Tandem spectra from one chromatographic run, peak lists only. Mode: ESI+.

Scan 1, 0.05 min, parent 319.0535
m/z (Th) | int
:--- | :---
192.9426 | 0.064
196.1068 | 0.061
213.9844 | 0.100
220.8829 | 0.149
220.8994 | 0.339
220.9124 | 0.112
220.9223 | 0.129
220.9319 | 0.117
231.9952 | 1.000
240.0073 | 0.081
250.0058 | 0.666
255.0111 | 0.438
273.0220 | 0.147
296.0705 | 0.070

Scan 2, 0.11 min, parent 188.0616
m/z (Th) | int
:--- | :---
55.9352 | 0.116
57.0706 | 1.000
105.9352 | 0.066
123.9455 | 0.106
137.0145 | 0.220
146.0197 | 0.214
146.9614 | 0.079
147.9643 | 0.056
163.9398 | 0.098
164.9403 | 0.090
165.0458 | 0.662
174.0511 | 0.367
181.9507 | 0.086
182.9531 | 0.106

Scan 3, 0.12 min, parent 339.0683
m/z (Th) | int
:--- | :---
54.9270 | 0.036
84.9603 | 0.605
102.9707 | 0.153
120.9810 | 0.065
122.9487 | 0.034
127.8597 | 0.032
192.7984 | 0.032
259.8933 | 0.039
270.0471 | 0.051
288.0582 | 0.240
298.0422 | 0.185
306.0682 | 0.092
316.0527 | 1.000
334.0633 | 0.236

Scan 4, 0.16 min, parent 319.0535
m/z (Th) | int
:--- | :---
57.0706 | 0.065
124.0254 | 0.058
213.9844 | 0.088
220.8905 | 0.094
220.9082 | 0.218
220.9233 | 0.153
220.9337 | 0.164
220.9442 | 0.100
231.9951 | 1.000
250.0058 | 0.708
255.0110 | 0.367
272.8766 | 0.058
273.0215 | 0.199
296.0717 | 0.073

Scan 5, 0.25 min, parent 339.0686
m/z (Th) | int
:--- | :---
50.8988 | 0.029
84.9603 | 0.727
102.9706 | 0.130
120.9811 | 0.073
218.9049 | 0.394
270.0457 | 0.054
288.0578 | 0.303
298.0419 | 0.220
301.6849 | 0.036
306.0681 | 0.071
315.8842 | 0.054
316.0525 | 1.000
334.0632 | 0.304
339.0678 | 0.066

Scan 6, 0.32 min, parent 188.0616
m/z (Th) | int
:--- | :---
55.9352 | 0.075
57.0706 | 1.000
105.9352 | 0.059
123.9454 | 0.081
124.9463 | 0.047
137.0145 | 0.283
146.0197 | 0.217
156.0406 | 0.052
163.9402 | 0.081
164.9421 | 0.075
165.0458 | 0.537
174.0510 | 0.430
181.9509 | 0.076
182.9522 | 0.083

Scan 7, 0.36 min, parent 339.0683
m/z (Th) | int
:--- | :---
84.9602 | 0.566
102.8625 | 0.037
102.9705 | 0.094
117.1105 | 0.035
120.9810 | 0.065
156.8478 | 0.049
270.0472 | 0.039
288.0573 | 0.267
298.0419 | 0.156
306.0679 | 0.110
315.8866 | 0.047
316.0523 | 1.000
334.0631 | 0.179
339.0672 | 0.052

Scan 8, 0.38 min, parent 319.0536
m/z (Th) | int
:--- | :---
57.0707 | 0.062
79.9421 | 0.055
91.1043 | 0.054
178.0108 | 0.050
200.8066 | 0.051
213.9846 | 0.061
220.1893 | 0.051
231.9950 | 1.000
240.2372 | 0.062
250.0057 | 0.904
255.0108 | 0.368
273.0226 | 0.162

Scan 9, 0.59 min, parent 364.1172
m/z (Th) | int
:--- | :---
201.1236 | 0.071
216.0176 | 0.043
216.7633 | 0.082
216.7767 | 0.079
234.0278 | 0.043
244.0125 | 0.126
262.0229 | 0.140
272.0801 | 0.049
282.0656 | 0.036
290.0904 | 0.150
300.0749 | 0.920
318.0855 | 1.000
322.9371 | 0.066
323.0905 | 0.040

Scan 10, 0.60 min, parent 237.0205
m/z (Th) | int
:--- | :---
84.9602 | 0.163
172.9782 | 0.095
188.0494 | 0.215
190.9886 | 0.741
195.9745 | 0.141
205.0421 | 0.116
208.9547 | 0.303
213.9227 | 0.157
214.0048 | 0.246
214.0289 | 1.000
218.9479 | 0.160
219.1352 | 0.080
220.9108 | 0.183
231.9951 | 0.275

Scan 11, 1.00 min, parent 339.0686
m/z (Th) | int
:--- | :---
84.9603 | 0.665
102.9707 | 0.129
120.9810 | 0.065
217.9046 | 0.177
270.0471 | 0.025
288.0575 | 0.245
293.0543 | 0.039
298.0421 | 0.197
306.0685 | 0.092
311.0638 | 0.025
316.0526 | 1.000
334.0631 | 0.235
339.0690 | 0.090

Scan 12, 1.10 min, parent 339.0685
m/z (Th) | int
:--- | :---
84.9603 | 0.639
102.9707 | 0.171
120.9810 | 0.063
217.1820 | 0.171
217.1954 | 0.045
270.0473 | 0.028
288.0577 | 0.241
298.0420 | 0.176
301.7003 | 0.026
306.0680 | 0.120
315.8859 | 0.041
316.0525 | 1.000
334.0628 | 0.209
339.0686 | 0.054

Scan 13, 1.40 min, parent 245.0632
m/z (Th) | int
:--- | :---
72.0814 | 0.049
84.0451 | 0.022
100.1167 | 0.014
116.0708 | 0.039
126.0553 | 0.016
131.0604 | 0.014
135.1667 | 0.015
138.0549 | 0.042
156.1115 | 0.015
186.0749 | 0.015
213.0367 | 0.027
221.9311 | 0.021
226.0872 | 0.015
245.0632 | 1.000

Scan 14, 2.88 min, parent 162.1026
m/z (Th) | int
:--- | :---
84.9602 | 0.013
102.0554 | 0.018
120.0808 | 0.005
134.0602 | 0.009
134.0962 | 0.007
147.0792 | 0.010
162.1025 | 1.000

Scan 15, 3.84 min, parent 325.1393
m/z (Th) | int
:--- | :---
201.0911 | 0.151
215.1969 | 0.268
215.2104 | 0.270
219.1016 | 0.139
229.0864 | 0.147
247.0965 | 0.161
261.1107 | 0.140
265.1192 | 0.198
280.1176 | 0.151
293.1137 | 0.280
307.1168 | 0.148
307.1311 | 0.176
308.1122 | 0.227
325.1428 | 1.000

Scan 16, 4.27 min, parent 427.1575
m/z (Th) | int
:--- | :---
215.1068 | 0.625
285.1122 | 0.799
289.1067 | 0.561
331.1166 | 0.851
345.0971 | 0.585
349.0923 | 0.605
359.1114 | 0.636
363.1087 | 0.605
363.1424 | 0.681
377.1248 | 0.580
391.1393 | 0.729
395.1421 | 0.607
409.1110 | 0.625
409.1541 | 1.000

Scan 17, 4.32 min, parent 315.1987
m/z (Th) | int
:--- | :---
69.0706 | 0.057
81.0706 | 0.063
95.0860 | 0.113
105.0703 | 0.081
109.1014 | 0.075
119.0858 | 0.079
143.0159 | 0.070
189.1637 | 0.088
205.0857 | 0.058
219.1012 | 0.064
251.0909 | 0.061
255.0989 | 0.059
269.1168 | 0.075
315.1980 | 1.000

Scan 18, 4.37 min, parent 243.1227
m/z (Th) | int
:--- | :---
95.0496 | 0.324
107.0495 | 0.194
123.0806 | 0.246
151.0753 | 1.000
153.0544 | 0.132
165.0909 | 0.231
167.0703 | 0.392
183.0656 | 0.122
183.1015 | 0.219
193.0859 | 0.343
211.0603 | 0.167
211.0964 | 0.198
225.1118 | 0.247
243.1210 | 0.649

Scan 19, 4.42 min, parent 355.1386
m/z (Th) | int
:--- | :---
189.0912 | 0.560
203.1067 | 0.530
217.0861 | 0.737
231.1017 | 0.735
245.1173 | 0.578
259.0967 | 0.823
273.1125 | 0.547
277.1060 | 0.940
291.1221 | 0.711
305.1001 | 0.537
309.1304 | 0.634
319.1175 | 0.623
337.0906 | 0.561
337.1255 | 1.000

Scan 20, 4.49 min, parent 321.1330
m/z (Th) | int
:--- | :---
173.0963 | 0.387
187.1118 | 0.401
201.0914 | 0.526
215.1068 | 0.509
229.0859 | 0.384
229.1222 | 0.363
243.1016 | 0.366
257.1166 | 0.376
261.1103 | 0.461
275.0901 | 0.356
275.1261 | 0.557
289.1205 | 0.517
303.1225 | 0.482
321.1306 | 1.000

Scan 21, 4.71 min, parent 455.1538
m/z (Th) | int
:--- | :---
271.0960 | 0.736
289.1068 | 0.659
313.1074 | 0.676
317.1016 | 0.574
327.1227 | 0.592
331.1165 | 0.817
345.1325 | 0.610
359.1113 | 0.983
373.1278 | 0.836
377.1212 | 1.000
391.1389 | 0.868
405.1175 | 0.926
419.1338 | 0.801
437.1455 | 0.918

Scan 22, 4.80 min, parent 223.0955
m/z (Th) | int
:--- | :---
121.0650 | 0.097
123.0808 | 0.088
135.0805 | 0.150
149.0962 | 0.094
163.0754 | 0.435
163.1118 | 0.153
165.0910 | 0.145
177.0910 | 0.424
181.0860 | 0.109
191.0704 | 0.087
195.1016 | 0.095
205.0861 | 0.261
205.1224 | 0.131
223.0951 | 1.000

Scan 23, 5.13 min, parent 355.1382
m/z (Th) | int
:--- | :---
189.0910 | 0.384
217.0859 | 0.480
231.1018 | 0.461
235.0969 | 0.352
245.0809 | 0.353
249.1124 | 0.424
259.0963 | 0.367
263.0914 | 0.349
277.1068 | 0.678
291.1224 | 0.521
305.1014 | 0.481
309.1322 | 0.468
337.1269 | 0.673
355.1357 | 1.000

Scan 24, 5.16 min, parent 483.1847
m/z (Th) | int
:--- | :---
285.1120 | 0.602
327.1228 | 0.631
341.1025 | 0.670
359.1133 | 0.690
373.1278 | 0.604
387.1078 | 0.750
387.1436 | 0.772
405.1182 | 0.730
419.1337 | 0.724
433.1129 | 0.631
433.1501 | 0.685
447.1647 | 0.675
465.1772 | 0.691
483.1861 | 1.000

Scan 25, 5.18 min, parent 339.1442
m/z (Th) | int
:--- | :---
173.0962 | 0.348
201.0911 | 0.329
215.1066 | 0.347
216.2260 | 0.448
219.1015 | 0.381
233.1172 | 0.400
243.1015 | 0.339
247.0966 | 0.379
261.1118 | 0.575
275.1276 | 0.401
279.1226 | 0.414
293.1379 | 0.427
321.1316 | 0.523
339.1401 | 1.000

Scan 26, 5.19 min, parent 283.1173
m/z (Th) | int
:--- | :---
135.0804 | 0.238
139.0754 | 0.840
163.0754 | 0.325
177.0908 | 0.362
191.0702 | 0.326
205.0859 | 0.515
219.1015 | 0.219
223.0964 | 0.417
233.0808 | 0.242
237.1121 | 0.307
251.0914 | 0.370
265.1070 | 0.375
265.1427 | 0.325
283.1159 | 1.000

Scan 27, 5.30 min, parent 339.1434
m/z (Th) | int
:--- | :---
173.0963 | 0.258
201.0911 | 0.258
215.1066 | 0.305
219.1016 | 0.312
233.1173 | 0.321
247.0962 | 0.293
261.1119 | 0.480
275.1276 | 0.347
279.1227 | 0.306
289.1064 | 0.283
293.1383 | 0.322
307.1154 | 0.297
321.1321 | 0.486
339.1409 | 1.000

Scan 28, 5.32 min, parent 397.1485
m/z (Th) | int
:--- | :---
259.0966 | 0.387
273.1120 | 0.483
277.1070 | 0.301
301.1066 | 0.358
305.1006 | 0.328
319.1174 | 0.557
333.1328 | 0.468
347.1126 | 0.445
351.1418 | 0.335
361.1271 | 0.344
365.1212 | 0.376
379.1377 | 0.652
379.1750 | 0.300
397.1465 | 1.000

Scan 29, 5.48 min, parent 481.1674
m/z (Th) | int
:--- | :---
311.1279 | 0.208
357.1320 | 0.309
371.1125 | 0.260
385.1265 | 0.299
389.1230 | 0.219
399.1443 | 0.235
403.1386 | 0.334
431.1352 | 0.276
435.1651 | 0.249
445.1495 | 0.306
449.1477 | 0.249
463.1602 | 0.353
463.1961 | 0.257
481.1677 | 1.000

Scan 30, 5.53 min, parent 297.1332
m/z (Th) | int
:--- | :---
117.0549 | 0.238
177.0911 | 0.277
191.1066 | 0.380
201.0909 | 0.215
205.0863 | 0.325
219.1016 | 0.515
219.9628 | 0.229
233.1170 | 0.257
237.1122 | 0.427
247.0963 | 0.277
251.1280 | 0.294
265.1070 | 0.337
279.1227 | 0.460
297.1319 | 1.000

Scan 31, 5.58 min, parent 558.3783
m/z (Th) | int
:--- | :---
73.9748 | 0.013
97.1213 | 0.012
123.9234 | 0.013
148.1120 | 0.125
200.2073 | 0.017
215.9819 | 0.216
215.9952 | 0.057
237.8029 | 0.014
270.2914 | 0.014
335.7958 | 0.013
423.1237 | 0.015
460.8460 | 0.017
473.1805 | 0.017
558.3792 | 1.000

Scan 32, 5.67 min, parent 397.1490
m/z (Th) | int
:--- | :---
231.1015 | 0.353
245.1170 | 0.323
259.0966 | 0.456
273.1120 | 0.375
291.1222 | 0.327
301.1068 | 0.416
319.1173 | 0.519
333.1321 | 0.353
337.1269 | 0.347
347.1118 | 0.343
351.1430 | 0.339
365.1217 | 0.485
379.1375 | 0.539
397.1464 | 1.000

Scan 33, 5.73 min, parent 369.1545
m/z (Th) | int
:--- | :---
203.1063 | 0.485
231.1016 | 0.687
245.1174 | 0.638
263.1277 | 0.488
273.1122 | 0.698
277.1070 | 0.597
291.1222 | 0.941
305.1386 | 0.510
309.1313 | 0.478
319.1173 | 0.794
333.1326 | 0.510
337.1264 | 0.616
351.1429 | 0.912
369.1514 | 1.000

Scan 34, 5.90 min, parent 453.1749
m/z (Th) | int
:--- | :---
283.0957 | 0.303
315.1224 | 0.433
329.1379 | 0.403
343.1176 | 0.313
357.1331 | 0.504
361.1275 | 0.388
375.1424 | 0.493
389.1226 | 0.329
403.1390 | 0.480
417.1545 | 0.362
421.1124 | 0.328
421.1508 | 0.471
435.1660 | 0.374
453.1734 | 1.000

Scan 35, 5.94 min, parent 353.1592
m/z (Th) | int
:--- | :---
215.1069 | 0.347
229.1221 | 0.356
257.1169 | 0.385
261.1119 | 0.397
275.0919 | 0.374
275.1276 | 0.504
289.1429 | 0.355
293.1377 | 0.424
303.1224 | 0.352
307.1534 | 0.436
321.1316 | 0.389
335.1117 | 0.357
335.1479 | 0.628
353.1577 | 1.000

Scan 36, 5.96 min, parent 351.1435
m/z (Th) | int
:--- | :---
213.0909 | 0.112
227.1064 | 0.117
231.1015 | 0.149
245.1172 | 0.176
259.0966 | 0.117
259.1327 | 0.119
273.1118 | 0.198
287.1276 | 0.117
291.1222 | 0.193
305.1381 | 0.201
319.1154 | 0.182
333.1328 | 0.239
333.1676 | 0.164
351.1414 | 1.000

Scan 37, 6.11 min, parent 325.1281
m/z (Th) | int
:--- | :---
177.0911 | 0.232
187.0754 | 0.273
205.0859 | 0.359
214.8887 | 0.460
219.1015 | 0.365
233.0808 | 0.332
247.0966 | 0.376
247.1328 | 0.296
265.1071 | 0.388
279.1225 | 0.270
293.1007 | 0.315
307.1174 | 0.257
307.1530 | 0.398
325.1265 | 1.000

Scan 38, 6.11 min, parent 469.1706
m/z (Th) | int
:--- | :---
327.1225 | 0.346
331.1172 | 0.428
345.1330 | 0.392
373.1288 | 0.564
373.1642 | 0.343
377.1226 | 0.434
391.1382 | 0.588
401.1584 | 0.374
405.1181 | 0.368
405.1540 | 0.395
419.1330 | 0.545
437.1441 | 0.367
451.1600 | 0.417
469.1662 | 1.000

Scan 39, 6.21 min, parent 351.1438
m/z (Th) | int
:--- | :---
203.1068 | 0.174
213.0911 | 0.173
227.1066 | 0.185
231.1017 | 0.249
245.1172 | 0.295
259.0964 | 0.179
273.1118 | 0.285
287.1277 | 0.221
291.1219 | 0.259
305.1382 | 0.277
319.1161 | 0.250
333.1321 | 0.294
333.1683 | 0.236
351.1414 | 1.000

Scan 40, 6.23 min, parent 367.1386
m/z (Th) | int
:--- | :---
229.0859 | 0.192
247.0965 | 0.200
261.1123 | 0.228
271.1324 | 0.199
275.0913 | 0.199
275.1275 | 0.198
289.1068 | 0.297
289.1432 | 0.261
307.1170 | 0.289
321.1332 | 0.215
335.1114 | 0.267
349.1274 | 0.285
349.1644 | 0.323
367.1360 | 1.000

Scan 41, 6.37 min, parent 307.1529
m/z (Th) | int
:--- | :---
83.0498 | 0.133
187.1118 | 0.107
201.0912 | 0.080
201.1273 | 0.089
215.1067 | 0.079
229.1222 | 0.111
233.1173 | 0.088
247.0964 | 0.129
247.1328 | 0.151
261.1482 | 0.084
275.0905 | 0.079
275.1266 | 0.122
289.1430 | 0.139
307.1519 | 1.000

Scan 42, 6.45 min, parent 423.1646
m/z (Th) | int
:--- | :---
285.1121 | 0.188
299.1274 | 0.168
303.1222 | 0.151
317.1378 | 0.152
327.1228 | 0.160
331.1176 | 0.167
345.1327 | 0.244
363.1433 | 0.195
373.1288 | 0.170
377.1588 | 0.186
391.1376 | 0.234
405.1542 | 0.276
405.1905 | 0.184
423.1628 | 1.000

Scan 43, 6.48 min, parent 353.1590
m/z (Th) | int
:--- | :---
215.1067 | 0.299
218.1646 | 0.269
229.1225 | 0.238
233.1172 | 0.275
247.1329 | 0.277
261.1119 | 0.280
275.1276 | 0.429
289.1432 | 0.237
293.1375 | 0.344
303.1224 | 0.288
307.1535 | 0.286
321.1318 | 0.311
335.1476 | 0.376
353.1574 | 1.000

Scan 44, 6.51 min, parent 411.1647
m/z (Th) | int
:--- | :---
217.9030 | 0.767
259.0970 | 0.307
273.1123 | 0.578
287.1276 | 0.408
301.1064 | 0.313
315.1224 | 0.428
319.1171 | 0.416
333.1329 | 0.593
347.1491 | 0.305
351.1420 | 0.360
361.1285 | 0.505
379.1389 | 0.507
393.1541 | 0.490
411.1633 | 1.000

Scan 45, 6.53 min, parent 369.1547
m/z (Th) | int
:--- | :---
203.1065 | 0.527
219.9683 | 0.574
231.1019 | 0.799
245.1174 | 0.649
249.1122 | 0.496
259.0970 | 0.681
273.1125 | 0.621
277.1071 | 0.763
291.1226 | 1.000
309.1318 | 0.593
319.1175 | 0.666
337.1276 | 0.781
351.1430 | 0.813
369.1506 | 0.821

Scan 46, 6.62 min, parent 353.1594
m/z (Th) | int
:--- | :---
215.1067 | 0.404
218.8081 | 0.246
233.1174 | 0.286
243.1016 | 0.270
247.1332 | 0.305
257.1174 | 0.260
261.1121 | 0.334
275.1278 | 0.420
293.1377 | 0.412
303.1222 | 0.316
307.1527 | 0.256
321.1323 | 0.395
335.1477 | 0.381
353.1576 | 1.000

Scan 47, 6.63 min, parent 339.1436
m/z (Th) | int
:--- | :---
187.0755 | 0.209
201.0910 | 0.272
219.1016 | 0.388
229.0861 | 0.234
233.1176 | 0.347
247.0965 | 0.417
261.1123 | 0.494
279.1225 | 0.471
289.1071 | 0.280
293.1378 | 0.275
307.1168 | 0.423
321.1324 | 0.285
321.1687 | 0.265
339.1414 | 1.000

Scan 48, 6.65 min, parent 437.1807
m/z (Th) | int
:--- | :---
271.0967 | 0.178
299.1277 | 0.228
313.1437 | 0.200
317.1379 | 0.170
327.1225 | 0.177
341.1387 | 0.171
345.1328 | 0.219
359.1487 | 0.272
373.1648 | 0.203
377.1589 | 0.205
387.1439 | 0.220
405.1548 | 0.218
419.1701 | 0.298
437.1788 | 1.000

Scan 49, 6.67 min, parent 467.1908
m/z (Th) | int
:--- | :---
297.1116 | 0.250
315.1219 | 0.274
329.1372 | 0.300
343.1172 | 0.269
343.1539 | 0.378
357.1326 | 0.424
371.1482 | 0.408
375.1433 | 0.297
389.1589 | 0.364
417.1541 | 0.405
435.1659 | 0.373
449.1443 | 0.242
449.1800 | 0.308
467.1890 | 1.000

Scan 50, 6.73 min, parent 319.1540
m/z (Th) | int
:--- | :---
199.1118 | 0.214
213.1274 | 0.229
227.1429 | 0.124
231.1016 | 0.108
231.9949 | 0.131
241.1223 | 0.443
250.0055 | 0.106
255.1378 | 0.511
259.0966 | 0.277
259.1329 | 0.391
273.1486 | 0.216
283.1327 | 0.163
301.1432 | 0.984
319.1526 | 1.000

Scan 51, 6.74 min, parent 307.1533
m/z (Th) | int
:--- | :---
173.0963 | 0.116
201.0912 | 0.106
201.1276 | 0.115
215.1067 | 0.105
229.1224 | 0.160
233.1174 | 0.108
243.1380 | 0.108
247.0966 | 0.169
247.1328 | 0.186
261.1486 | 0.373
275.0905 | 0.119
275.1270 | 0.124
289.1430 | 0.158
307.1523 | 1.000

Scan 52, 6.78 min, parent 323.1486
m/z (Th) | int
:--- | :---
189.0909 | 0.051
203.1066 | 0.076
217.0861 | 0.045
217.1223 | 0.068
231.1016 | 0.066
231.1378 | 0.048
245.1172 | 0.095
249.1126 | 0.053
263.1276 | 0.096
277.1429 | 0.064
291.1220 | 0.071
305.1374 | 0.082
305.1746 | 0.063
323.1465 | 1.000

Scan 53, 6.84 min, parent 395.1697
m/z (Th) | int
:--- | :---
257.1173 | 0.285
271.1325 | 0.264
285.1120 | 0.236
289.1430 | 0.245
303.1223 | 0.244
317.1379 | 0.475
331.1548 | 0.238
335.1480 | 0.291
345.1334 | 0.326
349.1633 | 0.273
360.1524 | 0.239
363.1430 | 0.419
377.1592 | 0.414
395.1682 | 1.000

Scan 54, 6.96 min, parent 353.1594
m/z (Th) | int
:--- | :---
215.1066 | 0.104
219.1018 | 0.092
229.1220 | 0.082
233.1173 | 0.107
243.1019 | 0.100
247.1334 | 0.101
261.1122 | 0.128
275.1276 | 0.153
293.1380 | 0.131
303.1229 | 0.107
307.1530 | 0.099
321.1325 | 0.128
335.1481 | 0.129
353.1571 | 1.000

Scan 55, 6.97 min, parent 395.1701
m/z (Th) | int
:--- | :---
257.1171 | 0.304
271.1336 | 0.271
275.1279 | 0.292
285.1118 | 0.288
289.1425 | 0.256
303.1222 | 0.321
317.1382 | 0.481
331.1537 | 0.262
335.1480 | 0.343
345.1334 | 0.334
349.1635 | 0.292
363.1430 | 0.491
377.1586 | 0.462
395.1684 | 1.000

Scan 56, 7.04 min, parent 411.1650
m/z (Th) | int
:--- | :---
220.9280 | 0.398
231.1022 | 0.296
273.1122 | 0.311
287.1279 | 0.337
301.1069 | 0.352
319.1172 | 0.363
333.1324 | 0.419
337.1272 | 0.318
351.1425 | 0.295
361.1266 | 0.361
361.1657 | 0.348
379.1386 | 0.345
393.1547 | 0.361
411.1616 | 1.000

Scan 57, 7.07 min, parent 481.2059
m/z (Th) | int
:--- | :---
220.9366 | 0.617
343.1174 | 0.401
357.1696 | 0.307
371.1480 | 0.312
385.1649 | 0.431
389.1589 | 0.372
403.1379 | 0.355
403.1740 | 0.451
417.1536 | 0.334
431.1700 | 0.463
449.1447 | 0.335
449.1803 | 0.358
463.1967 | 0.310
481.2047 | 1.000

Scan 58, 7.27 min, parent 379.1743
m/z (Th) | int
:--- | :---
241.1221 | 0.068
245.1178 | 0.057
255.1379 | 0.061
259.1330 | 0.074
273.1487 | 0.068
287.1276 | 0.071
301.1433 | 0.123
315.1590 | 0.066
319.1537 | 0.092
329.1388 | 0.076
333.1693 | 0.094
347.1483 | 0.117
361.1635 | 0.119
379.1732 | 1.000

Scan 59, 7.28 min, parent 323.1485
m/z (Th) | int
:--- | :---
189.0912 | 0.151
203.1065 | 0.168
217.1223 | 0.214
231.1017 | 0.181
231.1377 | 0.121
245.1171 | 0.246
245.1540 | 0.137
263.1274 | 0.233
273.1489 | 0.142
277.1431 | 0.150
291.1219 | 0.202
305.1379 | 0.169
305.1745 | 0.221
323.1469 | 1.000

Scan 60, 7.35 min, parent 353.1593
m/z (Th) | int
:--- | :---
201.0911 | 0.292
215.1069 | 0.292
219.1014 | 0.234
233.1173 | 0.297
243.1017 | 0.230
247.1334 | 0.257
261.1122 | 0.389
275.1277 | 0.402
293.1375 | 0.418
303.1227 | 0.255
307.1532 | 0.274
321.1330 | 0.414
335.1481 | 0.253
353.1568 | 1.000

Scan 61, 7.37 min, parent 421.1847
m/z (Th) | int
:--- | :---
241.1218 | 0.132
283.1326 | 0.170
297.1483 | 0.128
311.1278 | 0.144
325.1443 | 0.155
329.1376 | 0.177
343.1536 | 0.239
357.1696 | 0.174
361.1628 | 0.182
371.1483 | 0.134
375.1792 | 0.129
389.1595 | 0.261
403.1748 | 0.281
421.1836 | 1.000

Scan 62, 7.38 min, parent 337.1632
m/z (Th) | int
:--- | :---
203.1067 | 0.034
217.0859 | 0.037
217.1223 | 0.042
231.1382 | 0.045
235.1333 | 0.043
245.1171 | 0.040
259.1330 | 0.060
277.1071 | 0.033
277.1432 | 0.055
287.1277 | 0.038
291.1594 | 0.038
305.1371 | 0.043
319.1538 | 0.065
337.1620 | 1.000

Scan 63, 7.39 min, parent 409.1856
m/z (Th) | int
:--- | :---
243.1378 | 0.185
271.1327 | 0.218
285.1487 | 0.187
289.1428 | 0.175
299.1284 | 0.231
303.1217 | 0.194
313.1440 | 0.220
317.1379 | 0.232
331.1536 | 0.352
359.1487 | 0.349
363.1794 | 0.171
377.1591 | 0.384
391.1752 | 0.334
409.1840 | 1.000

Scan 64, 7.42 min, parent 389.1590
m/z (Th) | int
:--- | :---
220.9290 | 0.154
269.1171 | 0.122
269.1527 | 0.110
283.1324 | 0.165
297.1484 | 0.123
311.1289 | 0.120
329.1382 | 0.145
329.1741 | 0.126
343.1542 | 0.138
357.1320 | 0.146
357.1688 | 0.120
371.1476 | 0.133
371.1852 | 0.173
389.1577 | 1.000

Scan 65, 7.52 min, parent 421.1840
m/z (Th) | int
:--- | :---
220.9252 | 0.188
269.1172 | 0.121
283.1325 | 0.178
311.1286 | 0.134
325.1435 | 0.119
329.1377 | 0.120
343.1542 | 0.255
361.1268 | 0.144
361.1641 | 0.127
371.1491 | 0.172
375.1776 | 0.137
389.1589 | 0.232
403.1749 | 0.266
421.1834 | 1.000

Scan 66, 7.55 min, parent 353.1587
m/z (Th) | int
:--- | :---
205.1222 | 0.175
215.1066 | 0.253
219.1018 | 0.167
229.1222 | 0.197
233.1173 | 0.267
243.1014 | 0.189
247.1330 | 0.195
261.1124 | 0.247
275.1277 | 0.322
289.1430 | 0.194
293.1379 | 0.279
321.1321 | 0.251
335.1472 | 0.189
353.1567 | 1.000

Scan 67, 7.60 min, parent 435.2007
m/z (Th) | int
:--- | :---
220.9458 | 0.158
297.1487 | 0.127
311.1640 | 0.120
315.1592 | 0.128
325.1433 | 0.109
329.1747 | 0.118
343.1538 | 0.143
357.1702 | 0.178
375.1807 | 0.140
385.1644 | 0.163
403.1761 | 0.173
417.1540 | 0.128
417.1900 | 0.251
435.1996 | 1.000

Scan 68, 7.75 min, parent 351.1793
m/z (Th) | int
:--- | :---
217.1225 | 0.152
231.1020 | 0.154
245.1178 | 0.151
245.1542 | 0.154
259.1331 | 0.186
273.1120 | 0.175
273.1483 | 0.260
291.1216 | 0.198
291.1583 | 0.235
301.1435 | 0.197
305.1743 | 0.152
319.1544 | 0.262
333.1689 | 0.296
351.1787 | 1.000

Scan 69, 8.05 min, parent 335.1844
m/z (Th) | int
:--- | :---
215.1069 | 0.106
229.1225 | 0.093
243.1015 | 0.087
243.1382 | 0.100
257.1172 | 0.127
257.1538 | 0.114
275.1276 | 0.124
275.1633 | 0.088
285.1480 | 0.093
303.1221 | 0.104
303.1595 | 0.164
317.1382 | 0.090
317.1741 | 0.141
335.1834 | 1.000

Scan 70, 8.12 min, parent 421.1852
m/z (Th) | int
:--- | :---
283.1328 | 0.108
315.1583 | 0.098
329.1385 | 0.121
329.1746 | 0.088
343.1536 | 0.145
343.1903 | 0.090
357.1692 | 0.096
361.1634 | 0.130
371.1853 | 0.087
375.1791 | 0.116
389.1587 | 0.159
403.1744 | 0.125
403.2106 | 0.103
421.1831 | 1.000

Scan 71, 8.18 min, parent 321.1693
m/z (Th) | int
:--- | :---
107.0859 | 0.193
187.1118 | 0.108
201.0909 | 0.104
201.1273 | 0.110
229.1226 | 0.112
243.1380 | 0.146
261.1126 | 0.147
261.1485 | 0.195
271.1688 | 0.122
289.1064 | 0.132
289.1430 | 0.177
289.1796 | 0.260
303.1586 | 0.171
321.1680 | 1.000

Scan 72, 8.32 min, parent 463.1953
m/z (Th) | int
:--- | :---
220.9388 | 0.117
220.9555 | 0.080
220.9769 | 0.081
353.1383 | 0.086
357.1700 | 0.073
385.1644 | 0.082
403.1737 | 0.082
403.2115 | 0.087
413.1595 | 0.109
413.1959 | 0.109
417.2265 | 0.083
445.1861 | 0.108
445.2231 | 0.099
463.1942 | 1.000

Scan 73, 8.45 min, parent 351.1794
m/z (Th) | int
:--- | :---
199.1121 | 0.076
231.1022 | 0.077
231.1381 | 0.101
245.1170 | 0.079
245.1540 | 0.073
259.1330 | 0.100
273.1485 | 0.120
291.1582 | 0.114
301.1437 | 0.099
305.1739 | 0.081
319.1538 | 0.138
319.2374 | 0.105
333.1693 | 0.115
351.1781 | 1.000

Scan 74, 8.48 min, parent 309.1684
m/z (Th) | int
:--- | :---
133.1014 | 0.160
135.0805 | 0.130
147.1167 | 0.130
175.1118 | 0.147
189.0910 | 0.161
189.1273 | 0.155
217.0861 | 0.129
217.1224 | 0.184
231.1379 | 0.233
249.1121 | 0.168
249.1483 | 0.294
277.1422 | 0.268
291.1586 | 0.135
309.1678 | 1.000

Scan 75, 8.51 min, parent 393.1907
m/z (Th) | int
:--- | :---
220.9418 | 0.187
241.1226 | 0.134
255.1383 | 0.208
259.1330 | 0.132
283.1329 | 0.173
287.1642 | 0.120
297.1486 | 0.123
301.1429 | 0.251
315.1589 | 0.275
333.1689 | 0.274
343.1544 | 0.205
361.1646 | 0.271
375.1793 | 0.240
393.1889 | 1.000

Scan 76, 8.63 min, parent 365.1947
m/z (Th) | int
:--- | :---
107.0859 | 0.105
245.1175 | 0.146
255.1376 | 0.112
259.1335 | 0.119
273.1125 | 0.119
273.1489 | 0.123
287.1641 | 0.199
305.1368 | 0.141
305.1732 | 0.120
315.1591 | 0.152
333.1323 | 0.111
333.1689 | 0.217
347.1847 | 0.177
365.1938 | 1.000

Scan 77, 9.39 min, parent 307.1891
m/z (Th) | int
:--- | :---
95.0860 | 0.115
107.0859 | 0.116
109.1015 | 0.097
121.1014 | 0.107
145.1011 | 0.099
173.0960 | 0.100
191.1431 | 0.118
219.0776 | 0.115
247.1694 | 0.143
261.1848 | 0.123
275.1639 | 0.234
289.1796 | 0.234
289.2161 | 0.116
307.1883 | 1.000

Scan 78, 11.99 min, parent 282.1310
m/z (Th) | int
:--- | :---
60.9567 | 0.012
74.0303 | 0.015
214.8188 | 0.445
271.2474 | 0.018
282.1310 | 1.000

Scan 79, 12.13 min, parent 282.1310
m/z (Th) | int
:--- | :---
64.0745 | 0.011
68.0929 | 0.011
72.0451 | 0.014
74.0159 | 0.011
83.0863 | 0.014
84.9325 | 0.013
86.9240 | 0.011
103.0781 | 0.011
115.0764 | 0.013
119.8701 | 0.012
123.9411 | 0.012
140.9133 | 0.014
200.2010 | 0.012
282.1310 | 1.000

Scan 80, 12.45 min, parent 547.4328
m/z (Th) | int
:--- | :---
100.1125 | 0.009
291.1927 | 0.259
349.7617 | 0.005
545.0778 | 0.007
547.4335 | 1.000

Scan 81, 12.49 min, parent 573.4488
m/z (Th) | int
:--- | :---
53.9560 | 0.024
291.1932 | 0.166
319.2243 | 0.107
382.2868 | 0.018
505.2970 | 0.018
553.1463 | 0.018
573.4503 | 1.000

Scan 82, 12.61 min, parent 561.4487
m/z (Th) | int
:--- | :---
305.2084 | 0.322
561.4484 | 1.000

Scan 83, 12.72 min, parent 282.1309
m/z (Th) | int
:--- | :---
86.0045 | 0.008
123.9436 | 0.009
135.0080 | 0.008
148.1940 | 0.009
282.1310 | 1.000

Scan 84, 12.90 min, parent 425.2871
m/z (Th) | int
:--- | :---
54.0787 | 0.021
65.0513 | 0.019
74.0704 | 0.017
115.8467 | 0.018
162.8069 | 0.018
179.0438 | 0.017
186.1378 | 0.021
216.7542 | 0.315
290.2485 | 0.019
301.6850 | 0.020
308.6664 | 0.019
311.7469 | 0.020
425.2874 | 1.000

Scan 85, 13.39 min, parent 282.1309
m/z (Th) | int
:--- | :---
107.9902 | 0.010
149.8299 | 0.011
268.1015 | 0.014
282.1310 | 1.000

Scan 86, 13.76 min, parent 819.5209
m/z (Th) | int
:--- | :---
70.0477 | 0.044
116.8965 | 0.055
171.9875 | 0.066
200.1061 | 0.058
220.9748 | 0.193
220.9942 | 0.197
221.0069 | 0.180
221.0174 | 0.156
315.1207 | 0.056
407.3411 | 0.068
495.2904 | 0.149
497.3087 | 0.282
751.5320 | 1.000

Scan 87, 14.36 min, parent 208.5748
m/z (Th) | int
:--- | :---
57.0706 | 0.789
137.0144 | 0.189
146.0197 | 0.099
156.0402 | 0.118
160.0306 | 0.032
165.0457 | 1.000
174.0510 | 0.666
177.0552 | 0.025
188.0616 | 0.460
195.9738 | 0.031
197.0670 | 0.103

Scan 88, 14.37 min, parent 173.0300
m/z (Th) | int
:--- | :---
90.9037 | 0.033
99.0036 | 0.055
122.0194 | 0.375
125.9611 | 0.036
130.9664 | 0.033
131.9298 | 0.037
132.0036 | 0.162
145.0351 | 0.084
148.9769 | 0.100
149.9403 | 0.140
149.9788 | 0.066
150.0141 | 1.000
167.9508 | 0.020
173.0300 | 0.307

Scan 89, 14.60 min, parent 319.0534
m/z (Th) | int
:--- | :---
57.0707 | 0.028
213.9844 | 0.087
231.9950 | 1.000
237.0009 | 0.028
241.1589 | 0.022
250.0055 | 0.870
255.0109 | 0.523
259.1329 | 0.038
268.0164 | 0.024
273.0214 | 0.229
273.1485 | 0.027
278.0271 | 0.106
296.0378 | 0.023
301.1439 | 0.029

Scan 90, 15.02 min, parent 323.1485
m/z (Th) | int
:--- | :---
109.0652 | 0.281
171.1165 | 0.286
189.0911 | 0.287
203.1066 | 0.387
217.1225 | 0.308
231.1022 | 0.361
245.0810 | 0.323
245.1173 | 0.533
263.1274 | 0.413
291.1213 | 0.356
300.0746 | 0.283
305.1378 | 0.583
305.1744 | 0.290
323.1486 | 1.000

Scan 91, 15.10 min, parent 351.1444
m/z (Th) | int
:--- | :---
173.0959 | 0.241
213.0912 | 0.248
227.1074 | 0.234
229.1222 | 0.277
231.1011 | 0.281
259.0970 | 0.285
273.1121 | 0.277
273.1487 | 0.280
291.1227 | 0.323
301.7030 | 0.247
305.1381 | 0.318
319.1160 | 0.246
333.1688 | 0.317
351.1416 | 1.000

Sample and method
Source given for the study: environmental samples
Preparation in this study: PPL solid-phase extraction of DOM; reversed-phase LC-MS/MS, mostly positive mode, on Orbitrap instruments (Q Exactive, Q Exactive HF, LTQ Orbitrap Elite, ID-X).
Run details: material: algae extract 15% in marine DOM; method: laboratory 8; extract: PPL solid-phase extraction
Data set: DOM LC-MS/MS Interlab Comparison 2020 COMPILED Dataset
Accession: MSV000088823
